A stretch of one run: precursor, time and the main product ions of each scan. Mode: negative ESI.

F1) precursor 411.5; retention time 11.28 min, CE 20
(195.1 24%); (237.2 23%); (241.1 28%); (267.0 34%); (291.0 24%); (303.1 30%); (307.0 40%); (311.1 33%); (313.1 32%); (323.0 26%); (325.1 26%); (328.0 32%); (331.0 48%); (332.0 59%); (349.0 21%); (351.0 50%); (352.0 65%); (370.9 85%); (371.9 38%); (390.9 49%); (391.9 100%); (394.0 35%)

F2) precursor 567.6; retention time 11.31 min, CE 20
(308.0 11%); (309.0 11%); (383.9 12%); (389.0 13%); (395.0 12%); (402.9 13%); (403.9 28%); (408.0 11%); (423.9 20%); (425.9 14%); (443.0 18%); (448.0 28%); (461.0 24%); (461.9 15%); (467.9 25%); (487.9 37%); (507.9 33%); (521.4 17%); (527.9 23%); (547.9 39%); (567.4 84%); (567.9 100%)

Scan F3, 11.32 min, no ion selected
(406.4 24%); (426.8 48%); (445.5 38%); (721.0 43%); (773.0 100%); (799.2 71%)

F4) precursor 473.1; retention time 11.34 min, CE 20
(305.0 2%); (307.0 1%); (309.1 3%); (325.0 1%); (327.0 1%); (329.0 8%); (343.0 1%); (347.0 1%); (349.0 4%); (353.0 1%); (365.0 2%); (369.0 3%); (373.0 3%); (385.0 1%); (387.0 1%); (389.0 1%); (392.9 4%); (412.9 4%); (432.9 5%); (453.0 6%); (454.9 2%); (473.2 100%)

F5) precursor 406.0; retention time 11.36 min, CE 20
(187.1 8%); (233.0 6%); (242.1 6%); (262.0 4%); (275.9 4%); (282.0 4%); (298.0 16%); (300.0 14%); (302.0 4%); (306.0 11%); (317.5 4%); (318.0 15%); (326.0 15%); (337.9 4%); (342.0 8%); (346.0 17%); (348.0 7%); (360.2 12%); (366.0 20%); (386.0 26%); (388.3 9%); (406.0 100%)

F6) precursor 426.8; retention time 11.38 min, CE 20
(205.0 5%); (211.0 5%); (245.0 9%); (251.0 4%); (263.0 6%); (275.0 5%); (299.0 8%); (301.0 5%); (303.0 25%); (319.0 6%); (323.0 9%); (327.0 7%); (339.0 23%); (341.0 5%); (343.0 9%); (347.0 16%); (358.9 5%); (363.1 9%); (367.0 47%); (386.9 34%); (406.9 43%); (426.9 100%)

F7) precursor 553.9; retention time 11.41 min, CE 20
(255.2 35%); (297.2 100%); (298.2 15%); (300.1 10%); (315.3 19%); (336.0 16%); (350.0 30%); (365.9 11%); (370.0 12%); (386.0 12%); (390.0 12%); (393.9 22%); (410.0 10%); (414.0 16%); (429.9 14%); (433.9 11%); (453.9 21%); (473.9 20%); (493.9 27%); (513.9 27%); (534.0 23%); (554.0 79%)

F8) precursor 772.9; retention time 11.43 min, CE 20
(337.0 61%); (350.9 66%); (355.0 47%); (375.0 38%); (389.4 47%); (405.0 50%); (417.0 75%); (435.0 58%); (467.0 39%); (468.9 36%); (483.0 64%); (485.0 100%); (487.0 41%); (541.0 48%); (547.0 67%); (568.9 61%); (573.0 45%); (628.9 89%); (652.8 38%); (672.9 45%); (712.9 44%); (772.9 80%)

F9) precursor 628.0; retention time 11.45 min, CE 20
(311.0 47%); (320.0 13%); (325.9 15%); (331.0 37%); (336.1 26%); (359.9 17%); (366.1 17%); (398.0 16%); (416.0 18%); (424.0 40%); (443.9 29%); (452.0 14%); (463.9 24%); (478.0 14%); (483.9 15%); (527.9 26%); (546.0 18%); (547.9 44%); (567.9 18%); (587.9 28%); (607.9 59%); (627.9 100%)

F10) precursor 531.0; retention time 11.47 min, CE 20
(303.0 25%); (319.0 29%); (323.1 19%); (327.0 22%); (339.0 19%); (341.0 15%); (343.0 23%); (345.0 14%); (347.0 52%); (363.0 16%); (367.0 43%); (385.0 18%); (387.0 26%); (404.9 17%); (407.0 18%); (410.9 29%); (431.0 29%); (450.9 35%); (470.9 38%); (490.9 53%); (511.0 42%); (530.9 100%)

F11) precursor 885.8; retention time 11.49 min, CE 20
(153.0 5%); (223.0 8%); (241.1 4%); (297.2 9%); (303.2 70%); (304.2 7%); (315.1 11%); (419.2 100%); (439.1 9%); (581.2 56%); (599.3 22%); (601.2 14%)

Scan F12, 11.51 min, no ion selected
(673.1 100%); (719.3 56%); (737.7 4%); (763.0 27%); (789.1 17%)

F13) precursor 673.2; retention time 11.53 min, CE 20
(282.3 55%); (282.6 4%); (283.3 100%); (573.0 5%); (585.1 7%); (672.9 6%)

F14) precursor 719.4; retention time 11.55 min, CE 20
(282.3 56%); (283.3 100%); (457.9 5%); (719.5 10%)

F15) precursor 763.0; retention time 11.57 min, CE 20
(229.2 7%); (255.2 75%); (255.6 6%); (256.3 26%); (256.6 6%); (283.2 45%); (327.3 100%); (328.2 66%); (349.0 18%); (395.0 7%); (434.3 18%); (452.2 68%); (453.2 70%); (455.0 10%); (484.9 6%); (516.9 6%); (531.2 11%); (541.1 12%); (594.9 6%); (682.9 7%); (722.8 8%); (763.4 82%)

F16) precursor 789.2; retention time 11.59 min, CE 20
(281.2 40%); (282.2 53%); (283.2 26%); (310.3 6%); (327.2 35%); (328.2 79%); (394.9 14%); (417.2 5%); (478.1 100%); (479.2 67%); (479.4 5%); (500.9 6%); (519.0 13%); (557.0 5%); (562.9 18%); (565.0 5%); (728.8 6%); (729.3 9%); (769.0 6%); (771.0 7%); (789.0 12%); (789.4 40%)

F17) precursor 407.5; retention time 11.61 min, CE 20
(319.2 100%); (387.2 44%); (388.0 67%); (407.1 50%); (407.3 72%)

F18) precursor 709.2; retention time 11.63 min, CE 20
(361.0 28%); (393.0 30%); (399.0 28%); (421.0 30%); (424.9 29%); (441.0 32%); (444.9 27%); (465.0 46%); (474.9 37%); (484.9 47%); (500.9 25%); (505.0 39%); (524.9 34%); (544.9 26%); (564.9 26%); (568.9 29%); (609.0 45%); (628.9 42%); (648.9 38%); (668.9 50%); (688.9 53%); (708.9 100%)

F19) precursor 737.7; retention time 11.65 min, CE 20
(303.1 36%); (305.3 26%); (320.9 26%); (343.1 36%); (343.9 57%); (386.0 29%); (400.9 100%); (469.9 38%); (485.9 29%); (487.9 79%); (510.0 43%); (511.9 29%); (514.0 48%); (533.8 29%); (569.9 31%); (577.9 29%); (609.9 31%); (633.8 36%); (687.4 71%); (697.9 33%); (717.9 76%); (738.0 86%)

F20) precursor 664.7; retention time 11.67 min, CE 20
(377.0 18%); (384.9 16%); (393.0 27%); (397.0 15%); (421.0 24%); (438.9 19%); (440.9 18%); (455.0 15%); (461.0 22%); (466.9 17%); (480.9 30%); (482.9 15%); (500.9 23%); (521.0 23%); (524.9 23%); (544.9 16%); (564.9 32%); (572.6 21%); (604.9 29%); (624.9 32%); (644.9 39%); (664.9 100%)

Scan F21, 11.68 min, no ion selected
(406.1 35%); (560.7 15%); (763.6 60%); (788.9 30%); (798.0 45%); (885.6 100%)

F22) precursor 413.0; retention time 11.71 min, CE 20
(155.0 6%); (205.0 6%); (229.1 8%); (249.0 6%); (269.0 8%); (289.0 6%); (305.0 11%); (307.0 9%); (309.0 16%); (313.0 16%); (317.0 12%); (325.1 7%); (329.0 8%); (333.0 18%); (345.0 6%); (348.9 6%); (353.0 29%); (365.0 5%); (373.0 36%); (393.0 47%); (394.9 6%); (412.9 100%)

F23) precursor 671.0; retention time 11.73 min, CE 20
(379.1 24%); (387.0 38%); (407.1 26%); (416.9 25%); (426.9 38%); (446.9 33%); (463.0 24%); (466.9 49%); (485.0 26%); (486.9 28%); (502.9 28%); (510.9 25%); (526.9 36%); (530.9 24%); (562.9 36%); (570.9 28%); (587.1 32%); (590.9 40%); (610.9 39%); (630.9 43%); (650.9 30%); (670.9 100%)

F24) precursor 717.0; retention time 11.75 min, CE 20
(227.2 65%); (228.3 51%); (253.2 17%); (254.3 20%); (255.2 100%); (281.2 73%); (355.0 19%); (393.0 47%); (416.9 24%); (423.0 18%); (462.9 18%); (478.2 22%); (493.0 42%); (507.3 25%); (512.9 57%); (533.0 20%); (551.0 24%); (558.9 38%); (573.0 25%); (676.9 23%); (697.0 46%); (716.9 92%)

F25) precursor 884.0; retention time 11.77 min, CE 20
(241.1 58%); (304.0 73%); (310.0 58%); (401.2 100%); (482.0 19%); (491.9 8%); (495.9 65%); (509.9 31%); (513.8 31%); (552.9 46%); (573.9 31%); (580.1 46%); (596.1 15%); (616.0 46%); (619.9 8%); (660.0 58%); (663.9 69%); (683.9 69%); (740.0 23%); (823.8 19%); (884.0 92%); (884.4 12%)

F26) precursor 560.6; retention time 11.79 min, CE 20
(329.0 15%); (337.0 32%); (339.0 20%); (341.1 16%); (349.0 15%); (353.0 16%); (357.0 23%); (369.0 15%); (377.0 49%); (397.0 39%); (414.9 16%); (416.9 41%); (421.0 17%); (437.0 26%); (440.9 17%); (456.9 18%); (460.9 17%); (480.9 44%); (500.9 35%); (520.9 46%); (540.9 34%); (560.9 100%)

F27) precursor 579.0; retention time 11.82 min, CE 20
(315.0 24%); (316.9 17%); (324.9 17%); (337.0 27%); (345.0 17%); (355.0 42%); (367.0 29%); (375.0 65%); (393.0 21%); (395.0 80%); (414.9 42%); (434.9 36%); (438.9 21%); (450.9 24%); (458.9 18%); (473.0 19%); (479.0 28%); (498.9 25%); (518.9 30%); (538.9 32%); (558.9 54%); (578.9 100%)

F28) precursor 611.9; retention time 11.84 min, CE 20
(335.0 24%); (339.2 22%); (368.0 28%); (370.0 18%); (372.0 26%); (374.0 22%); (388.0 36%); (394.0 23%); (408.0 31%); (427.9 34%); (432.0 37%); (447.9 49%); (466.0 19%); (467.9 29%); (487.9 24%); (492.0 39%); (511.9 36%); (532.0 32%); (552.0 33%); (572.0 52%); (591.9 64%); (612.0 100%)

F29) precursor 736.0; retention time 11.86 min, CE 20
(282.3 61%); (333.0 31%); (374.0 23%); (420.1 25%); (431.9 42%); (465.9 42%); (480.0 29%); (483.9 25%); (484.8 25%); (511.9 25%); (529.9 36%); (535.9 31%); (547.9 24%); (595.9 47%); (611.8 30%); (615.9 26%); (631.9 25%); (636.0 29%); (656.1 25%); (695.9 32%); (715.9 69%); (735.9 100%)

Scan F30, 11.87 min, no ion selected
(406.7 100%); (506.0 31%); (690.5 31%); (716.9 100%); (767.3 23%); (833.2 77%)

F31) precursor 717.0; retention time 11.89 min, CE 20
(253.2 58%); (254.3 21%); (255.2 100%); (256.2 39%); (281.2 9%); (353.1 20%); (377.0 13%); (379.0 11%); (397.0 16%); (452.9 14%); (461.0 21%); (479.2 18%); (482.0 13%); (507.1 17%); (531.0 20%); (532.9 12%); (552.9 23%); (557.0 13%); (619.0 35%); (636.9 20%); (716.9 46%); (717.4 37%)

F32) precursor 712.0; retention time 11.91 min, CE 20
(318.0 30%); (330.1 27%); (362.0 38%); (375.0 49%); (388.0 100%); (419.9 54%); (439.9 32%); (447.9 24%); (464.1 89%); (467.9 24%); (480.0 49%); (482.1 73%); (488.0 49%); (491.9 57%); (526.0 84%); (527.8 43%); (547.9 35%); (611.9 59%); (651.8 32%); (672.0 38%); (692.1 32%); (711.9 89%)

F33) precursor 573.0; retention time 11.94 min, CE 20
(317.0 18%); (321.0 19%); (325.0 14%); (349.0 21%); (365.0 17%); (367.0 21%); (369.0 27%); (387.0 15%); (389.0 29%); (405.0 15%); (408.9 27%); (428.9 34%); (433.0 14%); (448.9 22%); (452.9 23%); (468.9 29%); (472.9 33%); (492.9 26%); (512.9 23%); (532.9 43%); (552.9 37%); (572.9 100%)

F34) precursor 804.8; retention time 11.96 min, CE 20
(253.2 10%); (254.3 19%); (255.3 11%); (281.2 52%); (282.3 39%); (283.2 35%); (359.0 10%); (455.2 10%); (479.2 11%); (480.2 13%); (481.2 11%); (494.9 15%); (496.8 13%); (504.8 10%); (507.2 11%); (508.2 10%); (541.0 17%); (594.9 12%); (624.8 11%); (705.0 12%); (744.4 100%); (764.9 14%)

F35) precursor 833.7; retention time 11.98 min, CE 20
(305.0 28%); (331.2 100%); (361.1 25%); (367.9 31%); (404.1 28%); (413.1 56%); (419.2 19%); (437.2 25%); (477.9 47%); (493.0 47%); (500.0 16%); (522.6 28%); (528.0 25%); (530.0 81%); (565.9 44%); (622.1 28%); (673.8 38%); (753.9 31%); (773.4 19%); (813.9 62%); (833.4 19%); (833.8 38%)

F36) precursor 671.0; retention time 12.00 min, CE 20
(343.0 28%); (353.0 31%); (381.0 28%); (385.0 25%); (407.0 39%); (419.0 34%); (426.9 53%); (440.9 31%); (443.0 36%); (466.9 50%); (483.1 37%); (507.0 48%); (511.0 28%); (526.9 33%); (531.0 26%); (550.9 34%); (570.9 47%); (590.9 45%); (610.9 42%); (630.9 38%); (650.9 68%); (670.9 100%)

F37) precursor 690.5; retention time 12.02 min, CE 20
(227.2 63%); (253.3 26%); (254.2 10%); (255.2 100%); (255.5 10%); (255.8 10%); (256.3 12%); (299.0 11%); (353.0 9%); (398.9 10%); (423.0 9%); (438.9 7%); (463.1 19%); (466.9 13%); (485.0 13%); (487.0 10%); (561.1 20%); (590.9 12%); (629.2 23%); (645.2 9%); (690.3 11%); (690.8 13%)

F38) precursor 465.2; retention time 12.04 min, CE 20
(281.0 12%); (301.0 55%); (315.0 14%); (317.0 25%); (321.0 60%); (336.9 12%); (338.9 30%); (341.0 41%); (344.9 33%); (357.0 13%); (359.0 13%); (361.0 33%); (364.9 18%); (380.9 16%); (384.9 25%); (385.3 13%); (405.0 63%); (424.9 45%); (445.0 65%); (465.0 100%); (465.3 70%); (465.6 31%)

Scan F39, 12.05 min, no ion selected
(482.3 7%); (494.7 9%); (582.8 12%); (747.0 100%); (772.9 90%); (838.9 16%); (847.6 6%)

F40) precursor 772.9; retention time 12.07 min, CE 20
(327.2 21%); (355.0 7%); (401.2 11%); (444.2 21%); (447.0 4%); (462.2 100%); (463.2 10%); (544.9 5%); (568.8 4%); (772.8 8%)

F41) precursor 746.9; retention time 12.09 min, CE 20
(327.2 11%); (327.4 10%); (328.2 9%); (373.1 9%); (418.2 21%); (436.2 100%); (437.2 54%); (457.0 10%); (471.0 10%); (496.9 9%); (502.9 12%); (538.4 43%); (562.9 15%); (582.9 14%); (606.9 10%); (640.9 8%); (642.9 11%); (667.0 15%); (687.4 97%); (707.0 12%); (726.9 9%); (746.9 20%)

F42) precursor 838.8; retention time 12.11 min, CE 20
(303.2 100%); (313.3 21%); (318.9 24%); (335.1 22%); (401.2 25%); (403.2 16%); (419.1 28%); (437.1 15%); (445.0 51%); (463.2 18%); (465.2 55%); (495.0 16%); (506.9 16%); (574.9 18%); (579.0 21%); (615.0 16%); (674.9 27%); (778.4 20%); (778.9 20%); (798.8 28%); (838.4 50%); (838.8 34%)

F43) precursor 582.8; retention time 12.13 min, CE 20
(297.2 94%); (298.2 96%); (299.0 24%); (316.3 20%); (329.1 24%); (338.9 20%); (358.9 38%); (370.9 22%); (378.9 45%); (398.9 52%); (418.9 41%); (422.9 36%); (439.0 44%); (442.9 20%); (458.9 47%); (482.9 32%); (502.9 39%); (522.9 33%); (536.4 39%); (542.9 33%); (562.9 26%); (582.9 100%)

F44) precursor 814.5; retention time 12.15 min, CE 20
(279.2 5%); (281.2 29%); (283.2 4%); (297.6 3%); (298.5 6%); (303.2 3%); (307.4 6%); (309.2 4%); (309.5 4%); (331.3 12%); (417.2 9%); (419.1 6%); (500.2 4%); (500.4 4%); (504.2 18%); (510.4 4%); (519.0 3%); (547.0 2%); (550.2 24%); (591.8 3%); (768.3 19%); (814.4 100%)

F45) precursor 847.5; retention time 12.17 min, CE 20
(421.0 100%); (561.4 6%); (564.2 9%); (829.6 8%); (847.5 58%)

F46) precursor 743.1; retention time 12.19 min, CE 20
(281.3 38%); (303.0 25%); (339.2 17%); (387.0 40%); (400.9 17%); (415.0 21%); (438.9 17%); (450.9 41%); (469.0 16%); (482.9 16%); (490.9 25%); (499.0 18%); (519.0 25%); (538.9 23%); (598.9 34%); (602.9 28%); (622.9 21%); (642.9 68%); (722.9 37%); (725.0 17%); (742.9 45%); (743.4 100%)

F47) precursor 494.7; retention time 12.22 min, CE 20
(303.0 38%); (307.0 40%); (308.9 18%); (311.0 45%); (323.0 38%); (327.0 42%); (331.0 48%); (351.0 51%); (355.0 38%); (367.0 18%); (369.0 19%); (371.0 34%); (374.9 24%); (390.9 33%); (394.9 23%); (411.0 18%); (415.0 56%); (434.9 68%); (454.9 43%); (474.9 66%); (494.4 32%); (494.9 100%)

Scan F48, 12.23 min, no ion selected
(546.3 6%); (625.7 7%); (745.3 12%); (767.0 28%); (776.1 4%); (790.8 100%); (801.3 6%); (812.0 16%); (817.8 11%)

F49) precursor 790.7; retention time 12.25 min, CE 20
(283.2 34%); (303.2 7%); (321.0 4%); (327.2 84%); (329.2 7%); (462.2 6%); (480.2 100%); (480.6 6%); (542.9 9%); (566.9 14%); (790.4 42%); (790.8 6%)

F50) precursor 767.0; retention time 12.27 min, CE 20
(255.3 6%); (283.3 9%); (302.2 7%); (303.2 100%); (304.3 70%); (305.2 20%); (306.3 13%); (331.2 24%); (332.3 16%); (361.1 6%); (363.1 7%); (366.0 8%); (409.0 5%); (452.2 8%); (480.2 19%); (481.2 17%); (505.0 6%); (517.2 6%); (666.9 11%); (726.8 5%); (767.0 15%); (767.4 24%)

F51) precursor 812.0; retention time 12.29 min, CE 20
(239.2 30%); (275.2 41%); (282.2 39%); (283.3 35%); (303.2 87%); (348.1 30%); (405.9 33%); (419.2 33%); (465.8 50%); (483.9 41%); (490.0 39%); (511.9 28%); (523.9 61%); (565.9 67%); (567.8 33%); (584.0 30%); (607.9 100%); (686.0 44%); (751.9 37%); (791.9 61%); (811.7 61%); (812.2 59%)

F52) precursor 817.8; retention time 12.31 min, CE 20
(139.0 9%); (216.9 11%); (281.3 33%); (283.2 12%); (309.3 39%); (310.3 28%); (339.3 11%); (358.1 21%); (377.0 16%); (384.0 19%); (394.2 12%); (550.2 24%); (552.2 12%); (611.5 12%); (619.5 11%); (655.4 24%); (738.0 13%); (777.8 24%); (799.6 21%); (817.4 20%); (817.6 100%); (817.8 35%)

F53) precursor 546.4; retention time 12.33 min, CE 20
(298.1 28%); (319.0 60%); (335.0 44%); (343.0 93%); (345.1 32%); (354.9 33%); (357.0 34%); (359.0 45%); (363.0 73%); (365.0 28%); (383.0 100%); (401.0 32%); (402.9 67%); (422.9 62%); (426.9 38%); (442.9 40%); (466.9 49%); (485.9 40%); (486.9 64%); (506.9 91%); (526.9 84%); (546.4 87%)

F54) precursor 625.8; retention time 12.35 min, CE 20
(271.2 8%); (283.3 8%); (296.3 19%); (297.2 7%); (299.3 24%); (300.2 23%); (306.3 16%); (308.3 18%); (309.3 9%); (313.2 7%); (323.2 14%); (324.3 100%); (325.3 12%); (335.0 7%); (335.3 7%); (359.1 8%); (402.0 7%); (485.9 7%); (565.9 10%); (579.4 19%); (625.4 20%); (625.9 33%)

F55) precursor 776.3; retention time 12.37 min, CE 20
(313.2 7%); (329.3 6%); (331.3 100%); (444.2 13%); (462.2 23%); (464.2 4%); (465.2 6%); (466.2 8%); (716.4 6%); (776.5 15%)

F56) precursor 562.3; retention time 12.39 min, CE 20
(311.0 10%); (314.0 10%); (317.9 12%); (332.0 15%); (334.0 14%); (356.0 9%); (357.9 15%); (374.0 14%); (395.1 15%); (398.0 15%); (402.0 11%); (414.0 14%); (438.0 13%); (461.9 15%); (482.0 16%); (498.0 12%); (501.9 11%); (502.2 10%); (521.9 14%); (541.9 11%); (562.0 100%); (562.4 64%)

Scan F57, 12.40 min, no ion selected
(537.2 7%); (565.2 9%); (583.8 12%); (610.2 5%); (635.7 7%); (682.0 4%); (702.8 7%); (717.3 40%); (729.3 14%); (745.0 66%); (767.0 100%); (775.2 13%); (791.0 57%); (816.1 5%)

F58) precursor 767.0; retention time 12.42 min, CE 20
(283.3 6%); (284.3 11%); (303.2 100%); (304.3 44%); (305.3 5%); (331.3 12%); (356.9 7%); (375.0 5%); (415.0 5%); (476.9 8%); (480.2 4%); (481.2 15%); (500.9 7%); (767.3 9%)

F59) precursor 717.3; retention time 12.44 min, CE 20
(255.2 29%); (256.2 34%); (281.2 100%); (282.2 54%); (283.3 11%); (361.0 5%); (389.2 7%); (453.2 7%); (473.0 5%); (479.3 6%); (496.9 6%); (717.5 92%)

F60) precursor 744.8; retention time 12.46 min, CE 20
(281.2 96%); (282.3 100%); (282.7 7%); (283.3 67%); (335.0 11%); (398.9 20%); (420.2 8%); (440.9 9%); (452.9 7%); (462.1 8%); (479.3 26%); (480.2 7%); (480.4 32%); (481.0 11%); (491.1 11%); (498.9 15%); (509.1 8%); (541.0 14%); (600.9 7%); (708.5 8%); (744.5 39%); (744.8 34%)

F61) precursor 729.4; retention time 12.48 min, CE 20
(281.3 43%); (282.2 18%); (283.3 46%); (341.1 4%); (367.3 38%); (383.4 29%); (384.3 16%); (463.2 9%); (464.2 74%); (464.3 12%); (464.9 6%); (465.2 91%); (532.9 9%); (628.8 22%); (683.6 29%); (711.4 26%); (729.4 100%)

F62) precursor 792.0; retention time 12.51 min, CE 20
(281.2 5%); (283.3 21%); (285.2 13%); (309.3 37%); (309.7 6%); (329.2 100%); (331.2 91%); (364.0 8%); (364.3 6%); (480.2 42%); (668.0 6%); (792.0 11%); (792.4 29%)

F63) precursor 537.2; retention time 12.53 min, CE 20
(253.2 16%); (255.3 26%); (271.2 29%); (281.3 17%); (283.2 57%); (299.3 89%); (313.0 15%); (329.0 16%); (349.0 17%); (353.0 43%); (373.0 50%); (393.0 35%); (396.9 17%); (412.9 17%); (436.9 16%); (456.9 24%); (476.9 27%); (491.4 15%); (496.9 21%); (517.0 24%); (536.9 77%); (537.4 100%)

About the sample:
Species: Mus musculus
Mass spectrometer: ABI Sciex 5500 QTrap
Material: embryonic eye lens
Genotype: Gpx4 knockout
Method: precursor scan 283, negative mode, C18
Time: embryonic day 18.5
Run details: chromatography: Reversed phase; Thermo Accucore C18 (100 x 4.6mm, 2um); sample source: Eye lens tissue
Study: Deficiency in glutathione peroxidase 4 (GPX4) results in abnormal lens development and newborn cataract
